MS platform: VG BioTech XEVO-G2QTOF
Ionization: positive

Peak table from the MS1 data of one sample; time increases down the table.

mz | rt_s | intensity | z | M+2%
597.122 | 329 | 4.7e2 | - | -
159.965 | 330 | 3.8e2 | - | -
199.983 | 330 | 3.0e2 | - | -
507.182 | 330 | 4.3e2 | - | -
128.948 | 330 | 3.5e2 | - | -
544.202 | 330 | 3.5e2 | - | -
158.003 | 330 | 5.4e2 | - | -
154.989 | 330 | 4.1e2 | - | -
596.126 | 330 | 3.5e2 | - | -
171.993 | 331 | 3.7e2 | - | -
323.254 | 331 | 3.0e2 | - | -
128.951 | 331 | 4.0e2 | - | -
525.201 | 332 | 3.2e2 | - | -
182.986 | 333 | 4.8e2 | 1 | -
159.964 | 333 | 3.8e2 | - | -
225.152 | 333 | 3.1e2 | - | -
171.149 | 333 | 2.9e2 | - | -
128.948 | 333 | 3.9e2 | - | -
541.193 | 334 | 3.0e2 | - | -
137.986 | 334 | 2.8e2 | - | -
141.958 | 334 | 4.4e2 | - | -
199.989 | 334 | 4.1e2 | - | -
113.963 | 334 | 3.2e2 | - | -
184.985 | 334 | 2.9e2 | - | -
200.996 | 335 | 2.8e2 | - | -
158.000 | 335 | 3.3e2 | - | -
199.986 | 335 | 3.3e2 | - | -
154.990 | 336 | 4.2e2 | - | -
113.965 | 338 | 3.1e2 | - | -
171.992 | 338 | 3.6e2 | - | -
199.989 | 338 | 4.2e2 | - | -
146.063 | 338 | 3.9e2 | - | -
158.003 | 338 | 3.9e2 | - | -
171.149 | 338 | 3.8e2 | - | -
141.960 | 338 | 4.2e2 | - | -
169.977 | 339 | 2.9e2 | - | -
182.987 | 339 | 4.0e2 | - | -
154.990 | 339 | 3.5e2 | - | -
179.107 | 340 | 4.1e2 | - | -
171.153 | 340 | 3.1e2 | - | -
130.006 | 340 | 2.8e2 | - | -
199.990 | 341 | 4.1e2 | - | -
111.523 | 341 | 2.9e2 | - | -
663.275 | 341 | 3.4e2 | - | -
159.965 | 341 | 2.9e2 | - | -
113.964 | 341 | 3.1e2 | - | -
647.277 | 342 | 3.2e2 | - | -
663.258 | 342 | 3.0e2 | - | -
182.985 | 342 | 5.0e2 | - | -
130.010 | 343 | 3.1e2 | - | -
159.964 | 343 | 3.1e2 | - | -
199.989 | 344 | 3.7e2 | - | -
171.994 | 344 | 3.0e2 | - | -
158.002 | 344 | 4.8e2 | - | -
113.967 | 344 | 3.2e2 | - | -
169.978 | 346 | 3.7e2 | - | -
199.986 | 346 | 4.5e2 | - | -
181.123 | 346 | 3.9e2 | - | -
137.985 | 346 | 2.9e2 | - | -
159.963 | 346 | 2.7e2 | - | -
171.150 | 346 | 3.3e2 | - | -
154.992 | 346 | 3.8e2 | - | -
182.984 | 347 | 4.6e2 | - | -
184.986 | 347 | 3.7e2 | - | -
158.003 | 347 | 3.5e2 | - | -
181.125 | 347 | 3.0e2 | - | -
113.964 | 347 | 3.9e2 | - | -
171.993 | 348 | 3.7e2 | - | -
184.988 | 348 | 3.0e2 | - | -
158.004 | 348 | 4.2e2 | - | -
159.964 | 348 | 3.5e2 | - | -
199.987 | 348 | 4.3e2 | - | -
128.951 | 348 | 4.4e2 | - | -
199.992 | 349 | 3.5e2 | - | -
184.984 | 350 | 3.0e2 | - | -
182.986 | 350 | 4.9e2 | - | -
171.991 | 350 | 3.1e2 | - | -
141.959 | 350 | 4.7e2 | - | -
184.988 | 350 | 3.2e2 | - | -
158.002 | 350 | 3.7e2 | - | -
159.968 | 351 | 2.8e2 | - | -
171.150 | 351 | 4.0e2 | - | -
159.963 | 351 | 3.0e2 | - | -
199.988 | 351 | 4.2e2 | - | -
111.519 | 351 | 2.8e2 | - | -
171.995 | 352 | 3.4e2 | - | -
171.992 | 352 | 3.1e2 | - | -
169.980 | 352 | 3.5e2 | - | -
158.006 | 352 | 4.7e2 | - | -
156.965 | 353 | 3.2e2 | - | -
199.988 | 353 | 4.0e2 | - | -
184.987 | 353 | 3.1e2 | - | -
207.065 | 353 | 3.9e2 | - | -
154.992 | 354 | 4.0e2 | - | -
111.523 | 355 | 3.2e2 | - | -
128.951 | 355 | 3.8e2 | - | -
171.994 | 355 | 3.3e2 | - | -
110.521 | 356 | 2.8e2 | - | -
182.986 | 356 | 5.5e2 | - | -
128.954 | 356 | 3.9e2 | - | -
137.987 | 356 | 3.0e2 | - | -
199.985 | 358 | 2.9e2 | - | -
169.978 | 359 | 4.7e2 | - | -
158.003 | 360 | 3.7e2 | - | -
128.951 | 360 | 5.3e2 | - | -
154.994 | 360 | 3.5e2 | - | -
159.967 | 360 | 3.4e2 | - | -
169.975 | 361 | 2.9e2 | - | -
171.991 | 361 | 3.7e2 | - | -
184.988 | 361 | 3.5e2 | - | -
110.520 | 362 | 2.8e2 | - | -
158.004 | 362 | 5.2e2 | - | -
141.959 | 362 | 5.1e2 | - | -
111.522 | 362 | 3.4e2 | - | -
113.965 | 362 | 3.8e2 | - | -
199.990 | 363 | 3.9e2 | - | -
182.989 | 363 | 3.6e2 | - | -
110.522 | 363 | 2.9e2 | - | -
154.991 | 363 | 4.1e2 | - | -
141.957 | 363 | 4.7e2 | 1 | 19
176.972 | 363 | 3.5e2 | - | -
159.967 | 363 | 3.4e2 | - | -
182.986 | 364 | 6.2e2 | - | -
171.994 | 364 | 3.4e2 | - | -
199.989 | 364 | 4.9e2 | - | -
184.986 | 364 | 4.4e2 | - | -
199.990 | 365 | 4.4e2 | - | -
154.993 | 365 | 2.8e2 | - | -
159.968 | 365 | 3.4e2 | - | -
219.179 | 366 | 3.0e2 | - | -
264.235 | 366 | 3.6e2 | - | -
184.990 | 366 | 3.0e2 | - | -
111.521 | 366 | 4.1e2 | - | -
159.965 | 366 | 3.1e2 | - | -
158.004 | 367 | 5.2e2 | - | -
169.977 | 368 | 3.7e2 | - | -
184.986 | 368 | 4.2e2 | - | -
157.999 | 368 | 3.0e2 | - | -
154.990 | 369 | 4.5e2 | - | -
171.150 | 370 | 3.4e2 | - | -
159.965 | 370 | 3.7e2 | - | -
137.990 | 370 | 2.7e2 | - | -
199.987 | 370 | 2.9e2 | - | -
169.979 | 371 | 3.7e2 | - | -
112.517 | 371 | 2.8e2 | - | -
169.975 | 371 | 3.4e2 | - | -
158.007 | 371 | 3.2e2 | - | -
199.990 | 371 | 3.4e2 | - | -
112.021 | 371 | 5.3e2 | - | -
171.992 | 371 | 3.1e2 | - | -
113.964 | 371 | 4.2e2 | - | -
163.039 | 371 | 3.6e2 | - | -
163.041 | 372 | 4.8e2 | - | -
184.172 | 372 | 3.2e2 | - | -
111.520 | 372 | 2.9e2 | - | -
158.003 | 373 | 3.8e2 | - | -
159.964 | 373 | 3.5e2 | - | -
110.522 | 373 | 3.0e2 | - | -
154.990 | 374 | 3.7e2 | 1 | -
111.522 | 374 | 3.4e2 | - | -
169.977 | 374 | 3.3e2 | - | -
137.987 | 374 | 2.8e2 | - | -
171.149 | 375 | 3.1e2 | - | -
158.005 | 375 | 3.6e2 | - | -
111.520 | 375 | 3.4e2 | - | -
169.978 | 376 | 2.9e2 | - | -
113.963 | 376 | 3.7e2 | - | -
226.183 | 377 | 5.4e2 | - | -
154.990 | 377 | 3.4e2 | - | -
226.180 | 377 | 4.8e2 | - | -
137.988 | 377 | 3.1e2 | - | -
199.989 | 378 | 4.4e2 | - | -
159.969 | 378 | 3.1e2 | - | -
159.965 | 378 | 4.2e2 | - | -
156.966 | 378 | 3.5e2 | - | -
158.003 | 378 | 4.0e2 | - | -
113.018 | 379 | 2.8e2 | - | -
110.521 | 379 | 4.4e2 | - | -
159.967 | 379 | 3.2e2 | - | -
182.985 | 379 | 5.2e2 | - | -
199.990 | 379 | 4.3e2 | - | -
169.978 | 380 | 3.7e2 | - | -
171.993 | 380 | 3.8e2 | - | -
184.986 | 380 | 3.8e2 | - | -
111.520 | 381 | 3.5e2 | - | -
159.963 | 381 | 3.1e2 | - | -
199.987 | 381 | 4.9e2 | - | -
154.990 | 381 | 4.1e2 | - | -
182.988 | 382 | 4.6e2 | - | -
111.522 | 382 | 3.8e2 | - | -
137.986 | 383 | 3.0e2 | - | -
156.966 | 383 | 3.4e2 | - | -
171.994 | 384 | 2.8e2 | - | -
128.951 | 384 | 5.3e2 | - | -
199.988 | 385 | 4.5e2 | - | -
169.981 | 385 | 3.8e2 | - | -
184.988 | 386 | 2.8e2 | - | -
171.993 | 386 | 3.2e2 | - | -
128.954 | 386 | 3.1e2 | - | -
158.003 | 387 | 4.3e2 | - | -
182.982 | 387 | 3.1e2 | - | -
182.986 | 388 | 5.8e2 | - | -
186.982 | 388 | 2.9e2 | - | -
111.521 | 388 | 4.1e2 | - | -
139.988 | 388 | 2.8e2 | - | -
184.985 | 389 | 3.9e2 | - | -
110.521 | 389 | 3.1e2 | - | -
158.001 | 389 | 4.0e2 | - | -
171.993 | 390 | 3.6e2 | - | -
156.967 | 390 | 3.0e2 | - | -
171.149 | 390 | 2.9e2 | - | -
169.978 | 390 | 4.8e2 | - | -
199.990 | 390 | 2.9e2 | - | -
220.085 | 390 | 3.1e2 | - | -
159.967 | 390 | 3.4e2 | - | -
154.994 | 391 | 3.3e2 | - | -
139.989 | 391 | 3.0e2 | - | -
182.990 | 391 | 3.8e2 | - | -
111.520 | 391 | 4.4e2 | - | -
110.521 | 392 | 3.9e2 | - | -
199.988 | 393 | 4.4e2 | - | -
171.993 | 393 | 4.4e2 | - | -
128.951 | 393 | 5.1e2 | - | -
156.966 | 393 | 3.4e2 | - | -
110.521 | 394 | 3.0e2 | - | -
184.988 | 394 | 3.2e2 | - | -
128.948 | 394 | 3.6e2 | - | -
184.985 | 394 | 4.1e2 | - | -
171.150 | 394 | 3.6e2 | - | -
159.966 | 394 | 3.6e2 | - | -
169.979 | 395 | 3.2e2 | - | -
171.995 | 395 | 2.8e2 | - | -
182.982 | 396 | 4.4e2 | - | -
130.008 | 396 | 2.9e2 | - | -
111.521 | 396 | 3.9e2 | - | -
184.990 | 397 | 2.7e2 | - | -
171.993 | 397 | 3.9e2 | - | -
141.959 | 398 | 4.8e2 | - | -
137.986 | 398 | 4.0e2 | - | -
184.986 | 398 | 4.6e2 | - | -
182.986 | 398 | 4.2e2 | - | -
156.967 | 399 | 3.7e2 | - | -
137.986 | 399 | 2.9e2 | - | -
111.522 | 399 | 3.3e2 | - | -
171.153 | 399 | 3.2e2 | - | -
154.990 | 399 | 3.8e2 | - | -
111.523 | 401 | 3.0e2 | - | -
199.989 | 401 | 3.9e2 | - | -
154.994 | 401 | 3.0e2 | - | -
184.986 | 401 | 2.8e2 | - | -
169.978 | 402 | 3.9e2 | - | -
171.150 | 402 | 2.8e2 | - | -
139.987 | 403 | 3.3e2 | - | -
111.522 | 403 | 4.3e2 | - | -
158.004 | 403 | 4.5e2 | - | -
171.151 | 403 | 3.0e2 | - | -
171.990 | 404 | 3.0e2 | - | -
184.987 | 404 | 4.6e2 | - | -
137.988 | 405 | 3.3e2 | - | -
141.959 | 405 | 5.6e2 | - | -
171.997 | 405 | 2.8e2 | - | -
111.523 | 405 | 2.8e2 | 1 | -
186.987 | 406 | 2.8e2 | - | -
113.017 | 406 | 3.0e2 | - | -
111.522 | 407 | 4.4e2 | - | -
159.967 | 407 | 2.9e2 | - | -
154.990 | 407 | 4.0e2 | - | -
110.520 | 407 | 3.8e2 | - | -
184.988 | 407 | 3.5e2 | - | -
279.090 | 407 | 2.8e2 | - | -
156.966 | 408 | 3.0e2 | - | -
199.989 | 408 | 4.7e2 | - | -
130.007 | 408 | 2.8e2 | - | -
110.522 | 408 | 3.0e2 | - | -
182.986 | 409 | 6.2e2 | - | -
184.986 | 410 | 4.1e2 | - | -
158.004 | 410 | 3.9e2 | - | -
156.968 | 410 | 3.4e2 | - | -
184.985 | 410 | 4.1e2 | - | -
113.016 | 411 | 2.8e2 | - | -
184.989 | 411 | 2.7e2 | - | -
137.986 | 411 | 3.0e2 | - | -
128.951 | 411 | 4.3e2 | - | -
184.983 | 412 | 3.8e2 | - | -
113.964 | 412 | 3.4e2 | - | -
171.993 | 412 | 2.8e2 | - | -
231.051 | 412 | 3.1e2 | - | -
154.990 | 412 | 3.9e2 | - | -
156.966 | 413 | 3.0e2 | - | -
137.989 | 413 | 3.9e2 | - | -
335.062 | 413 | 2.8e2 | - | -
169.977 | 413 | 3.6e2 | - | -
184.987 | 414 | 4.4e2 | - | -
109.022 | 414 | 2.8e2 | - | -
317.056 | 414 | 2.9e2 | - | -
154.991 | 414 | 3.4e2 | - | -
128.951 | 414 | 4.4e2 | - | -
171.995 | 414 | 2.9e2 | - | -
158.004 | 415 | 4.6e2 | - | -
139.987 | 415 | 2.8e2 | - | -
113.962 | 415 | 3.0e2 | 1 | 15
141.959 | 416 | 4.7e2 | - | -
199.989 | 416 | 4.6e2 | - | -
184.989 | 416 | 3.4e2 | - | -
154.989 | 416 | 4.0e2 | - | -
139.988 | 416 | 2.9e2 | - | -
113.017 | 416 | 2.8e2 | - | -
169.978 | 417 | 4.5e2 | - | -
199.990 | 417 | 4.1e2 | - | -
111.521 | 417 | 3.8e2 | - | -
171.150 | 418 | 3.0e2 | - | -
184.988 | 418 | 5.5e2 | - | -
182.984 | 419 | 5.2e2 | - | -
171.994 | 419 | 3.9e2 | - | -
158.004 | 419 | 3.8e2 | - | -
184.984 | 419 | 3.5e2 | - | -
171.150 | 419 | 2.9e2 | - | -
137.987 | 419 | 3.2e2 | - | -
128.953 | 419 | 3.1e2 | - | -
154.989 | 419 | 2.9e2 | - | -
158.002 | 420 | 4.1e2 | - | -
113.964 | 420 | 3.2e2 | - | -
199.987 | 420 | 4.2e2 | - | -
228.197 | 420 | 4.8e2 | - | -
154.991 | 420 | 4.2e2 | - | -
111.520 | 421 | 2.9e2 | - | -
228.196 | 422 | 6.1e2 | - | -
128.950 | 422 | 4.2e2 | - | -
182.986 | 422 | 5.2e2 | - | -
159.967 | 422 | 2.8e2 | - | -
154.994 | 423 | 3.6e2 | - | -
171.146 | 423 | 2.8e2 | - | -
184.986 | 423 | 4.4e2 | - | -
228.199 | 423 | 6.6e2 | - | -
159.970 | 423 | 2.8e2 | - | -
199.990 | 424 | 4.4e2 | - | -
184.983 | 424 | 4.3e2 | - | -
110.521 | 424 | 3.0e2 | - | -
159.967 | 424 | 4.0e2 | - | -
158.003 | 424 | 4.4e2 | - | -
154.993 | 424 | 3.0e2 | - | -
199.986 | 425 | 3.7e2 | - | -
141.961 | 425 | 3.4e2 | - | -
182.964 | 425 | 2.8e2 | - | -
141.958 | 426 | 4.7e2 | - | -
111.519 | 426 | 2.9e2 | - | -
171.993 | 426 | 3.6e2 | - | -
113.962 | 426 | 4.3e2 | - | -
130.007 | 426 | 3.0e2 | - | -
111.522 | 427 | 3.7e2 | - | -
169.977 | 427 | 3.4e2 | - | -
158.006 | 427 | 3.2e2 | - | -
110.523 | 428 | 3.1e2 | - | -
128.951 | 428 | 3.9e2 | - | -
139.987 | 428 | 3.0e2 | - | -
199.989 | 428 | 3.6e2 | - | -
130.967 | 428 | 6.8e2 | - | -
158.004 | 428 | 4.3e2 | - | -
159.965 | 428 | 3.3e2 | - | -
182.984 | 429 | 3.9e2 | - | -
199.986 | 429 | 5.9e2 | - | -
234.099 | 430 | 5.1e2 | - | -
181.123 | 430 | 4.2e2 | - | -
169.978 | 430 | 3.0e2 | - | -
158.001 | 431 | 3.6e2 | - | -
137.989 | 431 | 3.0e2 | - | -
111.523 | 431 | 3.4e2 | - | -
111.521 | 431 | 4.5e2 | - | -
184.985 | 431 | 4.2e2 | - | -
171.993 | 431 | 3.9e2 | - | -
186.981 | 431 | 2.8e2 | - | -
184.986 | 431 | 4.4e2 | - | -
171.148 | 431 | 2.7e2 | - | -
199.988 | 431 | 4.3e2 | - | -
128.949 | 431 | 3.2e2 | - | -
137.984 | 431 | 2.8e2 | - | -
182.987 | 432 | 6.1e2 | - | -
154.991 | 433 | 4.9e2 | - | -
141.962 | 433 | 4.1e2 | - | -
158.152 | 433 | 3.6e2 | - | -
137.987 | 433 | 3.1e2 | - | -
158.000 | 434 | 2.8e2 | - | -
112.521 | 434 | 2.9e2 | - | -
186.981 | 434 | 3.6e2 | - | -
159.967 | 434 | 3.7e2 | - | -
158.005 | 434 | 3.5e2 | - | -
139.989 | 435 | 3.6e2 | - | -
154.987 | 435 | 3.5e2 | - | -
110.522 | 435 | 3.3e2 | - | -
171.993 | 436 | 3.6e2 | - | -
199.989 | 436 | 5.6e2 | - | -
137.988 | 436 | 3.4e2 | - | -
171.149 | 436 | 2.9e2 | - | -
214.092 | 436 | 4.7e2 | - | -
111.521 | 436 | 4.5e2 | - | -
176.973 | 437 | 3.1e2 | - | -
159.967 | 437 | 3.0e2 | - | -
199.986 | 437 | 3.7e2 | - | -
113.964 | 437 | 3.2e2 | - | -
141.000 | 437 | 3.8e2 | - | -
